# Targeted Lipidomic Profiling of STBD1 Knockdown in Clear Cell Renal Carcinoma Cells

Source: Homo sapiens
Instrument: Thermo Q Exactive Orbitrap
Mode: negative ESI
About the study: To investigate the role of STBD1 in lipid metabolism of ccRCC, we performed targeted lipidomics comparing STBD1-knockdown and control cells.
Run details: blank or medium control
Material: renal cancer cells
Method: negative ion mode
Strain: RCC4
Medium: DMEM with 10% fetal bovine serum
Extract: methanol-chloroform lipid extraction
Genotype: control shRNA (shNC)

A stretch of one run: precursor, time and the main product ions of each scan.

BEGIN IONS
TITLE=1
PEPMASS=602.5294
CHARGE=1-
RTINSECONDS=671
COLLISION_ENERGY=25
96.5813 31
97.4812 100
109.6954 29
179.3713 29
206.0590 28
555.0945 29
END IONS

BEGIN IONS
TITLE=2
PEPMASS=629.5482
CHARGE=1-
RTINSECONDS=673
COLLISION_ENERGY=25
97.4809 100
130.2609 33
142.3094 37
190.7034 36
510.1433 36
END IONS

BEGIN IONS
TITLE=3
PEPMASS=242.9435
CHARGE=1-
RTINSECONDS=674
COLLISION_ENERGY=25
137.9607 3
146.9601 27
174.9553 100
225.1490 8
END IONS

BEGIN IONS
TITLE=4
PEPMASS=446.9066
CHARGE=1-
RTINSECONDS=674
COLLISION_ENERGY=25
84.3223 11
97.4794 15
115.7758 10
174.9552 100
185.6005 11
242.9434 38
356.3353 9
END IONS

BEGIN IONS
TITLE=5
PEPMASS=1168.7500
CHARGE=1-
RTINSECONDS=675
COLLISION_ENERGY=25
89.0229 60
101.0229 60
112.9847 27
113.0228 29
143.0338 29
149.9294 26
161.0451 43
179.0556 41
221.0661 33
468.3128 33
808.6638 58
892.7090 35
1132.7723 100
1168.7407 75
END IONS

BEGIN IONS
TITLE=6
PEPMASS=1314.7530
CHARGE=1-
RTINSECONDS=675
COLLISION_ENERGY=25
80.0742 24
101.0223 25
112.9841 100
180.9712 25
319.3302 25
519.9423 26
550.7272 25
889.4080 29
END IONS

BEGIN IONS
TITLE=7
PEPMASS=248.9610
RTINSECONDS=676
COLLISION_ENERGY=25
112.9844 100
END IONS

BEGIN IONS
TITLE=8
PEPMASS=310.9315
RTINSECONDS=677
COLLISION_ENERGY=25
146.9605 7
149.0967 13
174.9554 100
END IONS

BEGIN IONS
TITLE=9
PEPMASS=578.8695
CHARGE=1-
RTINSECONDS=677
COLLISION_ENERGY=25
75.2072 31
89.2136 31
97.4739 33
97.4796 100
102.9551 50
109.1292 30
128.4007 32
130.4787 28
136.5936 29
427.9883 31
END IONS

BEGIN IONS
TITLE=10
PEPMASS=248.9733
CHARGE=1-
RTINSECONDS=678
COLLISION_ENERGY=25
112.9843 2
248.9731 100
END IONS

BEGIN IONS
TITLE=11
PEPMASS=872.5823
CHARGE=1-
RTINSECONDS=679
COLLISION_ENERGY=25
86.8791 5
112.9840 20
221.8414 5
281.2497 13
357.2389 9
357.2805 100
373.9433 6
464.3133 12
581.0034 19
581.0855 6
804.5914 31
812.6150 9
END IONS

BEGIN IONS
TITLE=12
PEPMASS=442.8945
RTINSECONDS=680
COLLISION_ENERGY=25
83.2799 15
97.4811 73
102.9553 100
109.7792 19
111.5226 18
115.9243 17
127.4981 17
238.9309 21
343.5964 19
END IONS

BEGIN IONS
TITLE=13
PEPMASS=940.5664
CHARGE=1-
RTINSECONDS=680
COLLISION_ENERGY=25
112.9844 27
126.8711 12
134.0745 12
171.0356 11
357.2807 100
375.1907 11
433.2329 12
433.4033 12
683.9833 14
804.5885 52
END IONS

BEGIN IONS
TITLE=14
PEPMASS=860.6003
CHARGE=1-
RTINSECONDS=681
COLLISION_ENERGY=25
112.9843 100
160.1862 6
204.0431 6
519.7462 8
672.7759 6
END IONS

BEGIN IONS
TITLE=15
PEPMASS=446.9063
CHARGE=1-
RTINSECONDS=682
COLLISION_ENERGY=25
77.2364 12
97.4782 31
111.7407 13
174.9552 100
242.9430 67
END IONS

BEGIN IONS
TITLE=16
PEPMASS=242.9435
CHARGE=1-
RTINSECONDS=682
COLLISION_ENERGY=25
146.9601 29
174.9553 100
180.8555 4
181.1591 4
225.1489 9
END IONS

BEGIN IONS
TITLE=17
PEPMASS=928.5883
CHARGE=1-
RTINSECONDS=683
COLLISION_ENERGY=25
112.9844 100
154.0226 7
182.0732 8
334.1117 8
END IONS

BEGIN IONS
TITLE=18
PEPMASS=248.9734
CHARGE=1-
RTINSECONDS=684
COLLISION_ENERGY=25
112.9843 2
248.9732 100
END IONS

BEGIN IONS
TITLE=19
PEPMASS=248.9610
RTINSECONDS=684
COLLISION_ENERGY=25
112.9844 100
END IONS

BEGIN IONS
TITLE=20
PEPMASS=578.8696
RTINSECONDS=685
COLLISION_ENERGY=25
102.9550 100
112.9841 30
238.9320 53
257.1355 21
300.3080 26
331.4102 22
352.8789 23
449.1287 23
END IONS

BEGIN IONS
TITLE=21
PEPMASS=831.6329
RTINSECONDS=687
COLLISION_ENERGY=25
136.9318 70
241.1456 74
281.2499 100
316.9285 73
340.7924 79
343.8046 72
553.4075 81
575.5475 85
678.9006 89
720.5994 82
745.9536 92
END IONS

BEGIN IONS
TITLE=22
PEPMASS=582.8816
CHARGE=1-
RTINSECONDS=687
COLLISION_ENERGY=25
174.9553 100
242.9430 88
422.1618 29
537.2765 26
580.9797 35
581.0598 65
END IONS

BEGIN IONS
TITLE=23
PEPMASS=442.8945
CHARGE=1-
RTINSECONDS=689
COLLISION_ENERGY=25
102.9554 100
112.9841 25
154.9845 17
238.9322 28
260.7419 19
324.1790 17
383.6577 16
END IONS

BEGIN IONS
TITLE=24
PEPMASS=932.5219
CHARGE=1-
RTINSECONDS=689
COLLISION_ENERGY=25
110.0371 10
112.9845 37
113.8823 10
130.8339 8
281.2487 100
309.2809 16
580.9673 14
581.0585 17
651.9403 8
728.5607 87
796.5546 19
END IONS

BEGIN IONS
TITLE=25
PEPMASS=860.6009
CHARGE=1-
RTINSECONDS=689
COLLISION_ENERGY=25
112.9844 100
255.2312 8
704.0839 8
711.8350 8
800.6364 9
END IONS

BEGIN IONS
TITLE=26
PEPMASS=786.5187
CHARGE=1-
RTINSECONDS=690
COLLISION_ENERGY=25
109.0057 7
281.2486 100
283.2701 7
309.2801 11
371.0335 8
446.3094 10
728.5565 21
786.5170 27
END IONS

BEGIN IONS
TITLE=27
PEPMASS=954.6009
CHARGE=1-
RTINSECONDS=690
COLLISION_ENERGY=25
112.9844 100
226.2861 8
519.6545 9
728.8613 9
742.4838 9
775.9992 9
END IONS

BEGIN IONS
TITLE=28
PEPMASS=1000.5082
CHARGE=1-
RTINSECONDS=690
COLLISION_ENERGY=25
112.9844 77
121.9285 13
130.8479 13
182.8264 16
281.2484 100
400.2552 14
630.5328 13
728.5596 97
796.5417 25
END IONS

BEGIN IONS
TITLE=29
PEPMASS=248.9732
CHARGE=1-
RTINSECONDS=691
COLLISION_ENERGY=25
112.9844 2
248.9731 100
END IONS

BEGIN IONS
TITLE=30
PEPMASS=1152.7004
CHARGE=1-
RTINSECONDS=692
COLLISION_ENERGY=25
99.0301 6
112.9843 100
113.0232 8
180.9724 6
401.8537 6
469.9961 7
970.7151 16
END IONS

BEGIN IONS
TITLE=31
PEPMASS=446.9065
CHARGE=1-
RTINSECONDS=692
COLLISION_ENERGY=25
95.7702 12
97.4784 18
174.9553 100
242.9432 32
323.7742 11
END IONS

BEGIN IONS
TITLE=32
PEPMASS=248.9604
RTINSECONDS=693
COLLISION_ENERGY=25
112.9844 100
END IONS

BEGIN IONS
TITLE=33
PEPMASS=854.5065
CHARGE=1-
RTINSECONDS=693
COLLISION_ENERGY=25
90.9789 13
102.9553 30
164.0388 12
281.2492 100
464.3146 16
496.8773 15
553.9899 13
728.5601 39
786.5178 57
END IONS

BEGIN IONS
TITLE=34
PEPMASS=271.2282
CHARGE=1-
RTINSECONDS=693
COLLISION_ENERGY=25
156.8954 11
225.0009 13
230.1244 11
271.2280 100
END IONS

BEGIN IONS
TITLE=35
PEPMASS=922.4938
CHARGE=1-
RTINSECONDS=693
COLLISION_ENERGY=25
102.9550 62
112.9843 26
183.1380 18
281.2481 100
382.7532 20
563.9588 20
608.4553 21
728.5618 59
731.4324 21
749.0840 22
786.5178 42
END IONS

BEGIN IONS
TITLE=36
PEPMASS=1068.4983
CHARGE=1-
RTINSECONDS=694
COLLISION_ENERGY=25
112.9845 100
119.9657 17
281.2475 85
580.9821 76
728.5568 65
796.5414 24
END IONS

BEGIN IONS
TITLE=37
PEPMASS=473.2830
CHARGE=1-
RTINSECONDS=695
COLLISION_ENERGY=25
123.9037 4
142.8434 4
304.2186 3
473.2818 100
END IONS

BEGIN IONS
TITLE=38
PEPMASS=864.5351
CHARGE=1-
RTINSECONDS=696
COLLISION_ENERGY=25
112.9841 5
204.8082 4
215.2242 4
281.2488 100
378.7035 3
446.3082 6
464.3123 10
728.5599 61
796.5388 8
END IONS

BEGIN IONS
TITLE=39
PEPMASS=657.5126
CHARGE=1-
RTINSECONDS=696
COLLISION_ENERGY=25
154.0585 19
165.9908 19
194.1999 21
255.2328 100
414.7822 23
467.2562 22
595.5262 21
614.7875 24
END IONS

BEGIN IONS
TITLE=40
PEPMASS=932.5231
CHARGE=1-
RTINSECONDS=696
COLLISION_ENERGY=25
112.9843 33
134.8869 8
157.1203 12
281.2486 100
728.5610 72
END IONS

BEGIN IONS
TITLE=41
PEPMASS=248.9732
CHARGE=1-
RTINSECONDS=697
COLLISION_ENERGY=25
112.9843 2
248.9731 100
END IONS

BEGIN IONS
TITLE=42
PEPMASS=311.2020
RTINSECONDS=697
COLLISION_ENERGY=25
146.9595 5
149.0964 22
174.9553 68
245.2561 5
270.9656 4
293.2095 5
311.1991 100
END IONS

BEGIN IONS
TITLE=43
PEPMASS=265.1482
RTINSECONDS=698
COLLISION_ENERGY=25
96.9583 7
129.9751 6
174.8753 6
219.8446 8
220.8183 6
265.1478 100
END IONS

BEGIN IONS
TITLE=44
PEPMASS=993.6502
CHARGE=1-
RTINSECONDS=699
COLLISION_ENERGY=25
112.9844 100
113.0660 4
153.1294 4
180.9729 8
366.7652 4
469.2544 4
550.1403 4
664.9202 4
797.6552 7
END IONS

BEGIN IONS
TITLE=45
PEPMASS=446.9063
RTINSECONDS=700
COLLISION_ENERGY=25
97.4779 20
99.1974 10
136.8337 11
174.9556 100
185.6014 10
242.9427 35
292.6469 12
319.6369 11
END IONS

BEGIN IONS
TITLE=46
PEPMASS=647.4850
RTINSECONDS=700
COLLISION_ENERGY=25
152.9962 29
166.1004 28
255.2328 41
305.9609 28
581.0186 100
END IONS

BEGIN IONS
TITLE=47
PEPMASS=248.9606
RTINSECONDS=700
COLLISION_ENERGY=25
112.9843 100
END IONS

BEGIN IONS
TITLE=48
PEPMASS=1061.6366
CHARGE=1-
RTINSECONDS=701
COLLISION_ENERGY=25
112.9844 100
180.9728 9
248.9603 8
259.2255 7
447.2391 7
775.2217 7
806.7273 6
896.6987 7
END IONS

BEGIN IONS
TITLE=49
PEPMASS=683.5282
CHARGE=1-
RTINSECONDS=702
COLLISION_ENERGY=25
76.9965 79
139.1703 76
152.8458 76
281.2491 88
289.7858 84
414.8466 100
END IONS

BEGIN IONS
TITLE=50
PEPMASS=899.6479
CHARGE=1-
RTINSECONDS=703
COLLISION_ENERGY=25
112.9844 100
211.9262 7
409.0860 7
580.9401 7
581.0273 14
679.4152 7
771.6383 12
END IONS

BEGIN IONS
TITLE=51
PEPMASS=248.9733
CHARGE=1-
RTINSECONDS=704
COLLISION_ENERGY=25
112.9844 2
248.9731 100
END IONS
